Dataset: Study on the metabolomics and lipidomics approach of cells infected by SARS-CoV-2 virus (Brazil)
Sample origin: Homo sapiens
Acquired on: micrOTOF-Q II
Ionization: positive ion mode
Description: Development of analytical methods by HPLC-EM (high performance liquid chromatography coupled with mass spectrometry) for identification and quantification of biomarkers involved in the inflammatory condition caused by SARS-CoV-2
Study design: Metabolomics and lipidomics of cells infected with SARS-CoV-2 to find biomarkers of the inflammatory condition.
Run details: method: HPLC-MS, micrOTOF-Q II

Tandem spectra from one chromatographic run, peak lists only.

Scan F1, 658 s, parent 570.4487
	95.0727; 7
	107.0774; 11
	109.0992; 11
	110.0277; 10
	113.0559; 6
	115.0803; 8
	123.0247; 9
	129.0653; 11
	133.0980; 16
	138.0334; 7
	293.2135; 6
	309.1812; 7
	309.2450; 7
	327.1959; 6
	328.1854; 6
	331.2958; 8
	333.2526; 10
	338.2832; 7
	365.3135; 6
	369.3054; 6
	369.3990; 8
	371.2293; 100
	381.2678; 9
	405.9396; 5
	407.2818; 8
	408.3304; 6
	408.4592; 7
	435.3026; 6
	472.3878; 6
	473.3222; 6
	524.4631; 7
	538.9359; 6
	544.9438; 8
	552.4488; 7
	553.4615; 7
	568.2963; 9

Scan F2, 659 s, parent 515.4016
	89.0441; 24
	95.0761; 19
	105.0831; 20
	143.0166; 23
	161.0283; 20
	262.1458; 25
	277.2064; 25
	297.2578; 26
	299.2631; 19
	304.0770; 26
	322.0210; 19
	328.1940; 15
	329.2240; 18
	339.2489; 16
	344.1431; 30
	346.0092; 20
	360.2944; 19
	369.2473; 18
	399.2242; 18
	407.3041; 18
	411.2803; 30
	414.2482; 14
	415.3198; 38
	435.3299; 35
	441.3810; 14
	445.3371; 18
	457.3300; 65
	457.4475; 20
	458.3928; 25
	463.3507; 22
	480.1960; 21
	481.3820; 19
	496.3932; 18
	497.3733; 24
	499.3817; 29
	513.3519; 100

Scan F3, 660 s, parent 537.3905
	95.0785; 2
	105.0732; 3
	107.0811; 5
	268.3110; 3
	285.2093; 2
	287.2043; 2
	293.2532; 5
	309.1999; 2
	323.3326; 2
	327.1898; 3
	328.2235; 2
	330.2274; 3
	331.2233; 3
	339.2495; 3
	341.2523; 3
	355.2650; 2
	365.2702; 2
	367.3714; 3
	369.2688; 4
	372.2819; 2
	387.3111; 4
	390.2870; 3
	395.3347; 2
	405.2929; 10
	406.2736; 4
	407.2999; 3
	422.2962; 2
	453.3394; 3
	458.3475; 4
	499.3663; 7
	501.3827; 10
	503.2364; 3
	503.4039; 2
	518.2216; 3
	535.3912; 11
	537.3909; 100

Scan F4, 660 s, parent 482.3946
	91.0499; 39
	95.0806; 27
	109.0549; 31
	117.0770; 25
	120.0740; 22
	133.0862; 24
	262.1454; 26
	273.2626; 21
	279.2225; 21
	283.1741; 100
	284.1783; 31
	287.2277; 46
	295.2101; 20
	299.2254; 23
	303.2290; 20
	307.2156; 20
	317.2390; 23
	323.2438; 20
	329.3136; 21
	341.2913; 23
	395.3181; 26
	401.3326; 24
	403.3457; 37
	404.2204; 24
	413.3326; 28
	414.3333; 22
	419.2529; 21
	429.2927; 24
	431.3781; 33
	434.2671; 31
	441.3189; 64
	442.1210; 21
	449.3534; 22
	464.3113; 30
	465.2783; 19
	480.5081; 22

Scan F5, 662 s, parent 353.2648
	91.0449; 14
	109.0015; 9
	119.0419; 15
	132.9753; 11
	237.2380; 6
	242.0251; 6
	250.0767; 3
	285.1122; 13
	287.0381; 6
	313.6921; 2
	335.2935; 19
	336.3110; 6
	351.2254; 16
	353.2612; 100

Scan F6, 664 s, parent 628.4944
	107.0777; 5
	123.1223; 6
	127.1059; 6
	133.0844; 16
	182.0597; 5
	277.2210; 5
	279.2248; 6
	283.1678; 7
	284.0184; 7
	293.2042; 6
	295.2205; 6
	299.0587; 12
	302.0204; 10
	309.2218; 6
	327.2234; 6
	346.0054; 16
	346.9978; 10
	349.1794; 5
	352.2654; 7
	359.1509; 5
	361.0335; 5
	370.3556; 5
	415.2523; 100
	416.2560; 51
	417.2612; 11
	435.3997; 5
	485.4101; 5
	504.5565; 5
	515.3121; 5
	556.4446; 5
	563.3461; 5
	592.4489; 8
	611.4710; 8
	612.5000; 6
	613.8178; 6
	628.4996; 53

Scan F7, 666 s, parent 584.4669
	133.0748; 4
	134.1348; 4
	177.1077; 3
	281.2308; 4
	283.1717; 2
	291.1824; 4
	304.2605; 7
	305.2637; 3
	311.2923; 6
	327.1929; 3
	351.2392; 3
	368.3431; 7
	369.2456; 2
	369.3547; 4
	370.1966; 4
	371.2231; 100
	372.2360; 14
	373.2391; 4
	391.8668; 3
	401.3674; 4
	459.2613; 3
	468.3598; 3
	493.3727; 3
	531.4478; 4
	533.4471; 3
	537.4502; 3
	543.4517; 3
	548.2069; 5
	548.4495; 4
	557.2922; 3
	564.4141; 3
	567.4843; 5
	568.3776; 3
	581.8941; 4
	582.4429; 9
	584.4743; 4

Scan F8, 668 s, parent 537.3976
	105.0717; 2
	109.1043; 3
	113.1091; 2
	133.0808; 7
	139.1093; 3
	256.2534; 8
	257.2469; 4
	265.1518; 2
	280.2404; 3
	282.2883; 3
	299.0839; 3
	312.2054; 3
	327.2003; 34
	339.2744; 5
	361.2705; 2
	369.2814; 3
	370.3099; 3
	380.3260; 3
	386.2900; 4
	391.3414; 3
	401.3138; 2
	406.2935; 4
	416.0388; 3
	421.3582; 2
	437.3039; 2
	482.3569; 4
	483.3708; 4
	485.3875; 2
	486.4019; 3
	499.3768; 4
	501.3906; 5
	503.3886; 2
	517.3841; 3
	519.3343; 3
	535.3988; 10
	537.3919; 100

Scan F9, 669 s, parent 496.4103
	97.0696; 7
	100.1189; 9
	104.0971; 6
	108.1413; 5
	125.0002; 7
	146.1124; 6
	177.1017; 8
	267.2145; 11
	281.8921; 5
	283.1675; 100
	284.1756; 24
	289.2361; 9
	303.1948; 7
	344.2515; 7
	345.2842; 11
	356.2766; 11
	377.2368; 8
	377.3270; 5
	385.2609; 8
	391.3300; 7
	399.3192; 9
	413.3468; 9
	425.3537; 8
	426.3858; 10
	432.4061; 7
	434.1826; 4
	439.3583; 14
	443.3853; 4
	445.2039; 4
	449.2106; 9
	455.3658; 12
	456.6772; 5
	476.3941; 8
	479.3119; 7
	494.3105; 7
	494.5698; 43

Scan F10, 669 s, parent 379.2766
	104.0438; 93
	105.0428; 70
	105.9807; 35
	109.0241; 74
	114.9511; 14
	129.0127; 75
	161.1494; 42
	173.2132; 33
	188.1316; 19
	252.7451; 77
	290.2032; 100
	291.1895; 32
	300.2813; 68
	319.2968; 58
	325.2150; 35
	341.2446; 44
	343.2746; 75
	347.2452; 72
	361.1021; 30
	361.2336; 46
	361.3020; 46
	363.3100; 65
	377.1334; 100

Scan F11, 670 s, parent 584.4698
	105.0770; 4
	133.0854; 10
	149.0904; 4
	250.2204; 6
	264.1127; 4
	303.8871; 3
	304.2564; 100
	305.2590; 22
	306.2704; 3
	309.1885; 4
	311.3154; 6
	327.1844; 12
	368.3433; 5
	371.2228; 60
	372.2250; 10
	372.3919; 4
	383.3826; 4
	387.3449; 9
	388.2383; 5
	399.2981; 3
	407.4289; 3
	414.2570; 4
	415.2914; 7
	478.2040; 4
	479.3949; 5
	495.0742; 4
	499.4486; 3
	529.2201; 4
	548.4639; 3
	551.3991; 4
	567.4604; 5
	567.5859; 4
	578.3584; 4
	580.4614; 6
	582.4967; 4
	584.4689; 17

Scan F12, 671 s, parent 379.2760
	109.0583; 5
	261.1479; 3
	281.1450; 4
	299.2093; 4
	307.8082; 2
	357.6566; 3
	360.9369; 1
	361.1002; 2
	361.2263; 7
	363.3121; 9
	368.9446; 1
	376.7860; 2
	377.1267; 14
	377.2930; 3
	377.7029; 1
	379.2815; 100

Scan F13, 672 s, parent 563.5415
	91.0482; 2
	95.0796; 4
	98.1194; 2
	107.0772; 3
	111.1017; 2
	265.2604; 5
	282.2764; 100
	283.2790; 17
	284.2921; 5
	337.2381; 4
	561.4107; 21

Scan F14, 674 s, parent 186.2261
	103.0532; 11
	130.1581; 100
	130.8672; 4
	143.1577; 12
	153.9314; 8

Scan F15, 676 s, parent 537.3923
	95.0799; 4
	106.0661; 3
	111.1071; 3
	133.0890; 3
	143.0928; 2
	162.1374; 3
	177.1116; 3
	272.1645; 2
	273.1749; 3
	282.2741; 3
	285.0797; 2
	300.0527; 3
	318.3094; 3
	327.2063; 5
	327.3206; 3
	333.2372; 3
	339.2385; 10
	357.3409; 3
	369.2705; 3
	370.2432; 3
	371.2869; 3
	389.2487; 3
	391.3372; 4
	392.3307; 3
	395.2870; 2
	409.2859; 3
	466.3635; 3
	473.1529; 3
	483.3753; 5
	486.3889; 3
	501.3944; 9
	503.4131; 6
	519.3791; 3
	521.4185; 4
	535.3834; 12
	537.3949; 100

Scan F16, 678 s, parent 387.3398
	83.0420; 23
	91.0480; 42
	95.0799; 30
	97.0853; 33
	101.0550; 23
	105.0632; 23
	106.0752; 19
	107.0872; 40
	109.0911; 100
	111.1000; 16
	121.0632; 50
	123.1152; 24
	125.1473; 19
	129.0664; 26
	142.1561; 42
	253.2505; 33
	263.2385; 42
	265.2386; 18
	281.2518; 40
	295.2412; 26
	299.2766; 48
	300.2549; 25
	304.2954; 10
	318.2419; 26
	324.1816; 18
	337.0151; 19
	351.1609; 13
	352.6555; 11
	353.2135; 16
	367.3595; 21
	368.3339; 26
	371.4187; 10
	384.8785; 23
	385.1008; 15
	385.2397; 13
	385.3380; 18

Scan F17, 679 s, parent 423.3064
	127.1189; 3
	159.1172; 2
	215.2576; 2
	267.0199; 1
	277.1885; 3
	278.7121; 1
	279.2267; 1
	280.2166; 1
	283.1723; 1
	330.3478; 1
	361.1927; 2
	363.2271; 2
	365.1702; 2
	367.2538; 2
	375.3285; 2
	385.1862; 1
	395.2617; 1
	397.0107; 1
	407.3105; 2
	408.4108; 1
	415.9965; 1
	418.9681; 1
	419.1338; 1
	420.9304; 1
	421.0458; 1
	421.1918; 4
	421.4117; 2
	423.3039; 100

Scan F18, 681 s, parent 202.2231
	96.9376; 3
	98.0945; 8
	100.1077; 63
	101.1210; 8
	102.0839; 7
	108.1028; 4
	128.1398; 3
	142.1610; 100
	143.1643; 24
	146.1585; 2
	184.2045; 2

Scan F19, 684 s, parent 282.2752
	95.0715; 79
	97.0577; 89
	105.0209; 14
	107.0797; 79
	109.0984; 88
	111.0829; 60
	119.0815; 60
	155.1534; 56
	254.1791; 56
	263.1102; 58
	265.0474; 95
	265.2466; 28
	280.1860; 47
	282.2735; 100

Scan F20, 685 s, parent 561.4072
	92.0522; 1
	117.1195; 2
	121.1012; 2
	133.0920; 1
	281.1662; 3
	282.1902; 1
	282.2382; 1
	283.2046; 3
	289.1867; 2
	299.2466; 2
	307.1472; 1
	307.2678; 1
	337.2186; 1
	339.2558; 9
	340.2338; 2
	368.1038; 1
	368.6766; 1
	372.2891; 2
	382.0059; 1
	403.2517; 1
	413.1149; 1
	413.8435; 1
	416.2408; 1
	431.3350; 1
	477.2923; 2
	479.2334; 2
	499.3918; 1
	508.4102; 2
	517.5984; 1
	521.3691; 1
	542.3845; 1
	544.9745; 1
	545.4796; 2
	559.3733; 10
	559.5803; 1
	561.4081; 100

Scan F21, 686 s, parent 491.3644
	97.0848; 10
	118.0778; 12
	139.0713; 12
	239.7625; 10
	251.0899; 8
	261.0960; 10
	261.2916; 11
	269.1375; 10
	295.2253; 8
	297.2282; 11
	307.1059; 10
	334.2395; 13
	355.2145; 11
	363.1707; 51
	364.1754; 27
	365.1771; 10
	375.1577; 12
	395.2389; 10
	396.9366; 12
	415.4539; 11
	415.9033; 14
	419.2365; 100
	420.2473; 11
	421.4196; 11
	423.3110; 10
	436.8247; 9
	439.3472; 10
	448.9044; 12
	456.3566; 9
	458.2690; 9
	473.1369; 12
	475.3068; 27
	488.1028; 13
	489.3279; 43
	489.5353; 12
	489.7394; 8

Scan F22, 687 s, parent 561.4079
	116.0442; 2
	117.0986; 2
	123.1179; 2
	239.1345; 2
	263.2559; 1
	264.2293; 3
	275.2125; 1
	299.2469; 2
	321.3008; 1
	328.0568; 1
	338.2245; 1
	339.2488; 29
	340.2588; 2
	343.1459; 1
	349.2957; 1
	375.3107; 1
	394.2684; 1
	406.1790; 2
	411.2199; 1
	433.8970; 1
	445.3498; 1
	457.3344; 2
	477.2928; 1
	479.2309; 2
	480.2402; 2
	491.0798; 2
	521.4322; 1
	524.4225; 1
	532.2303; 2
	541.4972; 2
	545.4066; 1
	549.5322; 2
	558.2520; 2
	558.3968; 2
	559.3924; 6
	561.4114; 100

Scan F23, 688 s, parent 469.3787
	95.0777; 9
	99.0724; 11
	105.0741; 14
	107.0826; 19
	111.1137; 11
	133.0912; 14
	256.2413; 9
	281.1748; 9
	283.1788; 31
	284.1674; 9
	291.2348; 12
	303.2417; 12
	304.2394; 9
	305.3005; 9
	309.2334; 9
	310.1310; 11
	331.3360; 9
	332.3283; 13
	339.0338; 10
	339.2632; 12
	349.3353; 12
	380.3633; 10
	397.3430; 12
	405.0566; 10
	405.3612; 13
	409.3197; 9
	413.2906; 18
	414.2820; 11
	415.3571; 100
	416.3528; 38
	417.1617; 9
	433.3678; 38
	434.3603; 17
	453.3746; 11
	458.0907; 9
	467.3101; 25

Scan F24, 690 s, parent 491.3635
	175.0496; 2
	251.0629; 3
	252.0417; 1
	260.1424; 2
	282.2985; 2
	283.2521; 2
	284.2128; 2
	287.2394; 1
	295.2285; 2
	305.1381; 3
	307.1609; 2
	308.1018; 1
	321.2351; 5
	351.2633; 1
	355.2754; 2
	363.1665; 7
	364.1924; 1
	366.0984; 2
	375.3087; 1
	379.1355; 2
	409.3418; 3
	418.2500; 2
	419.2321; 11
	419.3883; 2
	420.2420; 4
	421.2351; 3
	427.3830; 2
	449.4156; 1
	456.3412; 2
	473.4974; 1
	475.2936; 1
	475.4677; 1
	476.3019; 2
	489.3576; 5
	489.4837; 2
	491.3668; 100

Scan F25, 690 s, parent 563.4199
	133.0996; 4
	163.1386; 5
	263.2456; 3
	280.1562; 3
	307.2805; 3
	309.2685; 8
	315.2629; 3
	319.2594; 3
	323.2946; 3
	335.2267; 3
	338.2365; 2
	339.2421; 57
	340.2585; 15
	351.0644; 2
	357.1444; 4
	363.2412; 4
	365.2457; 2
	373.2716; 3
	413.3018; 4
	414.2646; 4
	414.3885; 3
	419.2925; 3
	446.2373; 2
	463.9344; 3
	476.9493; 3
	495.8728; 3
	504.3797; 2
	507.2090; 2
	529.4908; 4
	544.3618; 2
	547.5017; 3
	557.3892; 2
	560.5396; 3
	561.2614; 3
	561.4176; 54
	563.4249; 100

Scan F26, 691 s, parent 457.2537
	102.0581; 27
	103.0309; 16
	112.1188; 21
	141.1200; 24
	177.1977; 29
	288.1828; 24
	302.2169; 23
	344.1798; 6
	344.6638; 10
	345.1340; 54
	345.2709; 6
	347.1491; 8
	365.3004; 22
	376.2809; 13
	379.6599; 4
	383.0644; 26
	385.1534; 6
	403.2672; 10
	414.2817; 8
	419.1605; 15
	420.2346; 19
	443.2683; 25
	454.8263; 13
	455.0790; 5
	455.3376; 100

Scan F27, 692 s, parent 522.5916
	95.0778; 2
	98.9787; 2
	103.0679; 2
	104.1045; 12
	105.1144; 1
	124.9969; 7
	125.0600; 2
	163.0189; 1
	258.0915; 2
	265.1609; 2
	270.3040; 6
	287.1521; 1
	298.3473; 3
	309.2612; 1
	344.3159; 2
	347.1573; 1
	347.2951; 2
	351.8380; 2
	375.3123; 2
	377.2980; 1
	387.9894; 2
	403.3766; 2
	441.8376; 2
	449.4357; 1
	459.4036; 2
	472.4030; 1
	476.3638; 2
	496.3054; 2
	503.2511; 2
	505.4169; 3
	506.3557; 6
	507.3604; 4
	509.3730; 2
	519.3157; 2
	520.3965; 2
	522.5939; 100

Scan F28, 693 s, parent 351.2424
	131.0799; 6
	151.0971; 7
	294.1670; 7
	303.1412; 10
	305.2611; 10
	307.1971; 3
	319.3571; 2
	320.3376; 4
	333.1995; 13
	351.2379; 100

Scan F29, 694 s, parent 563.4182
	106.0598; 4
	109.0954; 9
	133.0834; 4
	262.9327; 3
	281.2783; 2
	296.2207; 2
	299.2442; 4
	309.2760; 12
	327.0540; 2
	339.2446; 57
	358.2295; 3
	368.9220; 4
	388.3751; 2
	389.0697; 2
	396.2004; 3
	403.3333; 4
	405.9601; 3
	424.3286; 3
	447.3313; 2
	493.3256; 3
	497.5182; 3
	500.7749; 2
	503.4202; 3
	504.2630; 6
	505.2549; 6
	518.3624; 3
	529.2518; 2
	529.4276; 4
	531.4074; 3
	532.6744; 2
	547.4749; 3
	560.3944; 2
	561.4061; 41
	563.4254; 100

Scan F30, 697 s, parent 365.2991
	105.0674; 21
	113.0186; 7
	123.9755; 37
	174.9712; 8
	264.9740; 23
	281.9780; 20
	287.1476; 25
	291.7455; 27
	293.2386; 12
	298.9481; 12
	300.3647; 7
	301.7115; 7
	302.0153; 85
	303.2606; 21
	304.9374; 7
	305.1834; 34
	307.9943; 5
	314.2412; 26
	321.3071; 39
	323.9831; 27
	329.2779; 6
	331.3155; 27
	336.0870; 12
	346.0078; 47
	347.0329; 21
	347.1630; 30
	348.9534; 6
	349.0901; 30
	349.2672; 100
	359.9812; 27

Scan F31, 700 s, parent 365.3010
	107.0747; 15
	112.0482; 16
	150.9989; 10
	279.2267; 9
	293.1994; 16
	293.2943; 13
	295.2287; 15
	296.2993; 9
	301.7696; 5
	302.0129; 41
	303.2531; 22
	305.1406; 10
	319.2752; 12
	322.2870; 18
	324.0111; 9
	330.9754; 4
	331.2587; 28
	345.9986; 23
	348.9528; 5
	349.2768; 100
	351.1854; 6
	362.1485; 4
	363.2119; 7

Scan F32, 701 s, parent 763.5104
	100.1017; 6
	101.0675; 100
	102.0697; 3
	102.1232; 10
	297.1675; 2
	298.3111; 2
	337.2218; 2
	357.1444; 2
	363.0641; 3
	373.2616; 2
	393.1564; 2
	445.8363; 2
	451.3212; 3
	511.6005; 2
	547.3586; 2
	577.5855; 3
	760.8606; 12
	761.4707; 4
	761.8465; 12

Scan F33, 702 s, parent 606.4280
	102.0694; 22
	107.9642; 22
	114.0623; 19
	115.0710; 24
	117.0829; 27
	145.0882; 27
	239.1158; 23
	263.1493; 25
	264.1630; 27
	279.2052; 33
	283.2861; 22
	309.2727; 100
	319.2067; 38
	320.2504; 21
	324.1032; 27
	331.2607; 32
	355.0692; 22
	355.4333; 19
	408.2965; 24
	422.0722; 19
	430.1409; 18
	437.2004; 23
	439.3595; 19
	453.3143; 19
	470.3351; 36
	473.2588; 25
	475.3252; 20
	481.3392; 19
	489.0559; 19
	491.2810; 19
	518.4857; 21
	533.3254; 25
	559.4129; 25
	591.4540; 23
	592.4666; 21
	604.3737; 26

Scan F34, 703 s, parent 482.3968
	95.0817; 15
	117.0394; 23
	120.0740; 20
	279.9774; 17
	282.9974; 6
	283.1734; 100
	283.7090; 6
	285.1731; 7
	285.7008; 8
	299.0522; 12
	300.0514; 10
	306.1024; 16
	308.9771; 8
	311.3777; 15
	329.2251; 24
	349.1959; 19
	365.1039; 12
	365.9538; 12
	372.8481; 7
	377.0907; 28
	388.1528; 7
	402.3047; 16
	403.3910; 17
	421.3602; 7
	431.3727; 8
	435.3604; 15
	444.6632; 7
	447.3930; 15
	449.2325; 8
	462.2746; 20
	464.9123; 11
	465.4211; 15
	478.8307; 8
	480.2995; 8
	480.5481; 30
	482.4040; 35

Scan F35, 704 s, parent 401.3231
	91.0484; 36
	94.1256; 10
	97.0752; 42
	98.9803; 50
	100.1052; 48
	121.1164; 32
	122.1051; 33
	127.1084; 26
	130.1472; 47
	142.1544; 34
	159.1140; 29
	259.1952; 19
	266.0780; 17
	270.0992; 13
	277.2151; 100
	277.7621; 14
	279.2159; 74
	281.1946; 19
	293.8633; 13
	295.2404; 7
	299.1562; 9
	299.2920; 33
	301.1655; 44
	301.2830; 53
	335.2162; 38
	352.9485; 17
	354.2173; 11
	365.3172; 73
	366.2628; 44
	375.3755; 12
	383.0472; 42
	383.2311; 48
	385.2105; 62
	398.2685; 9
	398.3808; 12
	399.2279; 74

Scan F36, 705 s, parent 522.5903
	104.1041; 12
	105.1075; 3
	122.1305; 2
	124.9978; 2
	125.1250; 1
	133.0766; 1
	184.0618; 2
	269.2392; 1
	270.3196; 5
	273.1009; 1
	298.0683; 1
	298.3440; 8
	309.2884; 1
	327.2651; 1
	335.8366; 2
	339.1385; 1
	339.2871; 1
	369.2913; 1
	390.3915; 1
	392.2133; 2
	425.2039; 1
	425.3102; 1
	436.4849; 1
	441.2520; 2
	449.3494; 1
	452.3650; 1
	460.8125; 1
	479.2493; 1
	496.8174; 1
	502.3764; 1
	506.3477; 7
	507.3762; 3
	508.5673; 1
	520.3111; 1
	520.6198; 2
	522.5939; 100

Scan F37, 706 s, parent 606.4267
	262.1835; 43
	278.2659; 36
	279.2245; 51
	285.0104; 38
	287.2623; 43
	292.2853; 39
	307.2708; 31
	308.2781; 33
	309.2684; 100
	316.1664; 40
	324.2121; 29
	353.8924; 32
	354.2350; 31
	365.2795; 41
	377.2676; 47
	407.2976; 30
	449.3289; 30
	452.3037; 28
	453.3210; 43
	471.3480; 38
	473.3446; 36
	482.2240; 35
	490.4368; 39
	493.4563; 46
	494.3308; 37
	510.3575; 29
	511.3946; 28
	519.3885; 33
	528.3905; 31
	531.3146; 32
	533.3779; 52
	539.5329; 44
	545.3547; 37
	569.3936; 38
	586.4332; 39
	604.4153; 79

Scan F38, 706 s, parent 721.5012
	97.0594; 25
	123.1129; 23
	158.1143; 22
	291.0264; 18
	291.2676; 17
	299.2569; 17
	323.1806; 18
	330.2307; 17
	361.2798; 19
	407.3076; 17
	430.4320; 19
	439.1938; 46
	440.1999; 17
	443.2612; 19
	446.3538; 16
	453.3152; 16
	458.8407; 21
	470.3210; 19
	495.2635; 48
	495.4457; 16
	521.3539; 19
	526.3358; 18
	537.3684; 16
	540.8521; 19
	569.4509; 18
	571.4379; 17
	586.4063; 22
	601.0201; 16
	605.4315; 17
	657.4473; 17
	663.4510; 48
	664.4544; 46
	685.4352; 61
	691.4307; 16
	718.4892; 17
	721.5040; 100

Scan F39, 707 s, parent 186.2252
	99.9652; 23
	130.1588; 100
	131.1644; 27
	132.1656; 8

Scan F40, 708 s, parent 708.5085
	112.0952; 2
	327.0827; 8
	383.1352; 20
	384.1358; 8
	439.1991; 54
	440.2082; 12
	441.2214; 2
	495.2650; 48
	496.2625; 20
	551.3356; 4
	552.3389; 3
	607.3861; 14
	608.3937; 6
	663.4495; 100
	664.4503; 52
	665.4566; 11
	706.5847; 3
	708.5035; 31
